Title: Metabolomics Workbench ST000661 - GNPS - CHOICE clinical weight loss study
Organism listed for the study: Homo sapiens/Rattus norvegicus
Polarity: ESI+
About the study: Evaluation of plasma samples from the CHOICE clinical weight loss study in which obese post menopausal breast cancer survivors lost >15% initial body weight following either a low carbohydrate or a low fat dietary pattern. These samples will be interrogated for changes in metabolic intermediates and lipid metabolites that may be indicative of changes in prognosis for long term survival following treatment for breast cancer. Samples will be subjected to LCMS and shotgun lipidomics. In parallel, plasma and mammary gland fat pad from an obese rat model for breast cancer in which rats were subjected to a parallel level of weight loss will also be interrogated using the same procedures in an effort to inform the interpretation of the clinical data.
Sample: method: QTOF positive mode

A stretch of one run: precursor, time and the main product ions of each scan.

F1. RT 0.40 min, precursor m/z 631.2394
112.896	539
286.973	728
294.874	623
299.137	779
302.950	696
466.955	883
513.220	662
532.816	999
548.947	972
631.232	975

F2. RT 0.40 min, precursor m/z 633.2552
283.109	48
299.134	50
301.121	132
315.132	68
319.130	57
333.144	160
534.812	62
572.973	47
616.251	51
633.252	999

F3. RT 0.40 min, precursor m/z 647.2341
136.942	622
300.945	694
302.942	770
464.954	496
466.948	799
482.925	761
548.784	999
548.950	836
564.924	613
647.232	543

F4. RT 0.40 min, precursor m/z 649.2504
136.940	732
218.941	240
272.829	247
299.142	539
301.117	631
310.846	308
386.966	393
468.785	540
550.964	264
649.257	999

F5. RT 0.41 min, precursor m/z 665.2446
234.919	263
270.110	215
292.874	311
386.989	353
468.780	248
484.932	252
529.199	338
566.940	417
647.231	416
665.250	999

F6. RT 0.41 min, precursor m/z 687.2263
136.941	328
234.918	379
292.874	309
294.876	402
308.855	280
310.846	345
332.901	271
392.905	398
490.831	725
588.805	999

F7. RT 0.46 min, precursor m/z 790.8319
234.916	366
316.920	999
332.895	447
414.896	383
496.900	604
512.871	577
594.876	851
610.851	561
692.853	329
790.831	639

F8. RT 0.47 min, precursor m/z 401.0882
136.941	999
138.939	762
176.875	364
218.943	513
220.945	451
300.947	370
302.945	639
318.916	429
345.027	870
401.086	669

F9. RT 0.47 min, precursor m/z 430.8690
136.941	903
234.917	999
332.896	765
430.873	108

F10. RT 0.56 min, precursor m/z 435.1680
117.010	82
147.020	65
159.019	48
165.030	258
183.041	287
229.002	654
376.255	130
379.105	140
417.156	41
435.170	999

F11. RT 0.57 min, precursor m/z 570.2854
116.968	126
134.979	21
195.036	999
570.285	684

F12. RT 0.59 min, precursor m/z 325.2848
109.047	120
124.118	43
166.072	223
180.178	52
208.168	411
262.099	420
265.006	31
307.240	269
308.249	202
325.285	999

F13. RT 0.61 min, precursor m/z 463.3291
88.075	130
271.984	91
302.190	160
376.262	916
384.962	109
404.202	37
444.995	58
463.325	999

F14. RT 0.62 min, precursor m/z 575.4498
142.160	569
200.200	300
200.234	13
376.261	368
474.119	238
575.448	999

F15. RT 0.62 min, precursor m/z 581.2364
195.033	28
253.097	110
295.107	201
297.128	118
402.176	67
463.209	47
464.227	50
522.231	53
537.248	130
581.235	999

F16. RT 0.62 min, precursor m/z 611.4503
178.160	21
219.174	380
235.067	18
236.205	37
376.257	642
398.243	48
422.999	16
551.247	38
609.517	59
611.450	999

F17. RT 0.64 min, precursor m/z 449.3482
74.100	190
209.126	161
293.200	167
294.188	215
303.191	757
337.020	154
376.259	704
377.263	999
393.072	166
449.348	849

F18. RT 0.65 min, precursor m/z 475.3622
59.064	30
83.086	24
100.113	82
209.121	23
302.181	62
376.261	740
414.205	29
414.949	52
415.209	316
475.363	999

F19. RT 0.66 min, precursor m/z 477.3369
101.072	89
102.095	139
102.131	601
195.030	167
371.198	128
376.261	960
417.209	82
435.159	83
459.314	285
477.335	999

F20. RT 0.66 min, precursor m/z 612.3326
116.971	66
134.982	26
195.035	398
237.083	999
398.234	26
418.214	77
612.337	225

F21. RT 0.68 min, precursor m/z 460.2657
69.039	19
107.087	47
119.086	595
135.078	79
281.136	317
387.194	45
415.206	833
460.267	999

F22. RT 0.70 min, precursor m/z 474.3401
59.063	86
119.084	26
236.939	32
331.129	41
376.256	24
387.188	35
414.205	999
415.206	79
432.212	66
432.225	32

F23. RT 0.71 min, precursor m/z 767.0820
643.105	463
707.155	485
749.169	999

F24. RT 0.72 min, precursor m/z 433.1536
120.088	29
256.964	56
312.919	31
332.140	112
372.939	28
377.089	119
388.194	138
414.950	107
416.203	244
433.153	999

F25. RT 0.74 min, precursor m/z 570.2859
116.969	148
134.980	28
195.036	999
376.259	27
570.287	800

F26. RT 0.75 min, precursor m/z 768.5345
376.259	999
393.285	584
751.510	71
768.537	151

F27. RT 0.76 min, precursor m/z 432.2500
175.017	250
195.035	313
196.035	130
237.080	158
331.131	754
387.193	999
390.968	141
391.159	296
415.207	392
432.249	711

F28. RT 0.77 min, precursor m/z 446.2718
59.064	999
60.064	73
60.070	54
60.083	76
175.014	42
252.171	45
331.128	396
331.143	115
387.189	701
405.221	57

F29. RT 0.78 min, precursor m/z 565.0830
116.969	32
195.036	220
268.947	37
310.995	63
329.007	177
353.039	27
371.054	999
565.081	118

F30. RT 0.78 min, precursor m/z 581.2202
116.968	128
134.979	25
195.036	999
295.108	23
537.242	25
581.223	607

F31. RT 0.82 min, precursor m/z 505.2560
59.064	101
59.068	69
253.982	9
296.987	40
311.160	21
444.986	62
447.204	155
505.257	999

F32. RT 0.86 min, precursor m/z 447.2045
128.065	13
165.032	120
241.057	166
297.113	62
297.130	21
353.189	351
363.949	23
391.148	160
430.206	25
447.200	999

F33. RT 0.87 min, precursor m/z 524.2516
175.016	27
331.130	155
377.090	57
387.192	93
395.102	180
433.151	108
451.164	999
507.224	59
524.251	83

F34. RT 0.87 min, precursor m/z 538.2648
175.012	38
331.126	129
387.198	113
395.106	277
433.144	120
451.166	791
451.189	99
493.207	468
493.240	64
538.260	999

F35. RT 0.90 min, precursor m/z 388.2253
72.083	41
116.972	15
175.014	47
195.037	53
231.084	20
315.134	115
332.132	41
343.158	17
371.193	120
388.225	999

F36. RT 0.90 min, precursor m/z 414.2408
83.053	54
232.982	60
335.183	72
369.187	190
396.224	118
414.239	999

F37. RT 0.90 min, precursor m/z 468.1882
175.018	35
184.075	53
331.130	322
339.042	65
369.171	67
377.091	128
395.105	380
433.154	55
451.167	999
451.202	74

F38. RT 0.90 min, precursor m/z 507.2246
195.038	133
231.072	77
331.130	306
369.178	73
377.089	124
387.189	100
395.100	127
433.145	186
451.162	999
451.197	81

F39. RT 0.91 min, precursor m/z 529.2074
409.175	266
473.146	999
529.207	276

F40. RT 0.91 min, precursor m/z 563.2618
116.968	158
195.036	999
329.004	67
369.046	47
371.045	24
409.173	25
503.303	83

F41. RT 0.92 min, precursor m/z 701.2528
116.969	65
134.978	14
195.036	651
451.163	93
645.195	143
701.254	999

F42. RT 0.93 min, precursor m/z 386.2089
83.051	134
129.065	36
175.015	59
227.048	103
257.058	154
313.119	675
327.075	35
369.182	999
386.213	352

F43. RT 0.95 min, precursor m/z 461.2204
165.032	101
195.036	42
232.983	26
297.131	93
353.186	62
383.969	68
405.159	97
461.220	999

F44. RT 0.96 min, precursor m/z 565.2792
59.064	71
116.968	62
195.036	380
268.949	43
310.997	74
329.008	172
353.044	27
371.054	999
509.216	141
565.278	722

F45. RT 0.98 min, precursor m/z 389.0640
116.969	398
134.978	56
152.988	23
195.035	999
371.054	227
389.064	51

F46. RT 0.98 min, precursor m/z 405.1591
116.964	40
116.974	24
175.014	202
195.038	191
293.031	143
343.232	41
349.097	999
405.157	889

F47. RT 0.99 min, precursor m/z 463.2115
59.064	209
59.072	46
195.029	169
444.994	510
463.218	999

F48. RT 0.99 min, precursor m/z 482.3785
116.970	122
182.054	61
195.035	999
315.226	80
387.326	67
411.316	114
426.107	70
429.324	93
447.338	143
465.357	304

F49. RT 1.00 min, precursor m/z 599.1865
116.971	54
195.034	999
599.188	184

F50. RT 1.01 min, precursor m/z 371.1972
116.969	514
175.015	281
184.856	97
195.036	999
231.078	77
268.949	157
311.005	120
315.135	423
329.008	252
371.200	286

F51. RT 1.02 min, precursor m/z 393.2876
149.024	160
209.125	37
219.172	36
275.177	40
292.206	45
293.186	52
302.190	33
311.199	23
376.261	999

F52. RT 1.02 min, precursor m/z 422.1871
119.025	40
175.013	179
195.034	51
293.032	280
322.236	22
349.098	999
405.160	649
422.184	303

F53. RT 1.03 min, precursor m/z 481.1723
195.040	117
369.051	64
425.109	470
481.177	999

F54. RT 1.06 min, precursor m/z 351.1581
133.029	30
193.065	830
205.103	101
221.092	26
231.082	254
233.063	80
249.049	28
259.075	360
277.087	999
351.156	99

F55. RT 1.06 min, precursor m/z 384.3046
67.058	172
173.134	92
265.159	228
293.982	359
313.252	124
324.180	503
331.266	999
339.173	129
349.276	261
367.281	535

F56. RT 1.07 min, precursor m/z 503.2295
116.969	121
195.035	209
195.043	174
241.064	116
309.038	219
339.962	92
383.967	49
399.993	100
447.159	396
503.229	999

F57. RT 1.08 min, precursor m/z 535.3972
184.074	73
195.038	999
414.950	436
481.367	353

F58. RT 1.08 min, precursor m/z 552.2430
116.969	130
134.980	31
152.989	24
195.036	999
358.217	522
552.247	238

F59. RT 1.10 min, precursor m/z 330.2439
91.056	422
149.023	743
205.083	307
239.073	184
277.197	357
289.146	518
295.225	164
313.152	271
313.216	999
330.245	519

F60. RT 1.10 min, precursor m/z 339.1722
154.934	102
219.043	181
227.047	331
256.965	999
256.990	98
279.019	119
279.140	102
283.110	630
298.167	141
321.208	110
